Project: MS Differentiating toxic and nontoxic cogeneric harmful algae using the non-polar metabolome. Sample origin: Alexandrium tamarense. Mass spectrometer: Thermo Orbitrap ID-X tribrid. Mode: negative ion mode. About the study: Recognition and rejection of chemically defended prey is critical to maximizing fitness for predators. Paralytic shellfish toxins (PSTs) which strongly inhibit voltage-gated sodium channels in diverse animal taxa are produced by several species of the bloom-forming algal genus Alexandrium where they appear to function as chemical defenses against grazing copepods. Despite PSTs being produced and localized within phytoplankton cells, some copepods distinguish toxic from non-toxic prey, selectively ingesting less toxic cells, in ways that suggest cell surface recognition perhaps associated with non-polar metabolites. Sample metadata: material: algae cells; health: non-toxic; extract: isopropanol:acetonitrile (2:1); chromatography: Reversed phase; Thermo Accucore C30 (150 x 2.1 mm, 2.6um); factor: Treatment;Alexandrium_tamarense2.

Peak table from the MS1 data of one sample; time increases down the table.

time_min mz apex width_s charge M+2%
3.77 649.516 1.6e5 3 1 -
3.77 451.416 1.6e5 8 - -
3.77 453.432 1.5e5 3 - -
3.77 634.505 1.4e5 4 - -
3.77 934.542 1.2e5 9 - -
3.77 694.498 1.1e5 6 - -
3.77 690.471 1.1e5 3 - -
3.77 906.547 1.1e5 2 - -
3.77 830.534 1.1e5 3 - -
3.78 655.458 5.6e5 3 1 -
3.78 879.595 5.6e5 9 1 17
3.78 776.545 3.6e5 4 - -
3.78 607.567 3.4e5 3 1 -
3.79 1759.193 1.4e5 3 1 55
3.80 1455.056 2.1e5 3 1 61
3.82 834.567 6.3e5 7 - -
3.82 784.563 2.3e5 4 - -
3.82 1897.244 2.0e5 3 1 55
3.82 836.564 1.9e5 6 - -
3.83 802.561 1.8e5 9 - -
3.84 837.652 1.3e5 6 - -
3.84 851.624 1.2e5 6 - -
3.85 784.574 2.2e5 7 1 25
3.85 1519.089 2.0e5 6 1 61
3.85 716.487 2.0e5 6 - -
3.85 779.499 1.3e5 7 - -
3.85 835.570 3.4e5 7 1 41
3.85 1544.162 2.0e5 4 1 58
3.86 785.565 1.1e5 8 - -
3.88 1607.172 5.3e5 7 1 54
3.88 846.529 2.2e5 6 1 -
3.88 914.589 1.5e5 9 - -
3.89 746.506 4.6e5 9 - -
3.89 727.516 3.5e5 4 1 -
3.89 776.517 1.5e5 5 1 -
3.89 788.590 1.1e5 4 - -
3.89 730.503 1.1e5 4 1 -
3.90 1365.949 2.6e5 3 1 51
3.90 899.605 2.0e5 3 1 -
3.90 619.375 1.7e5 3 1 -
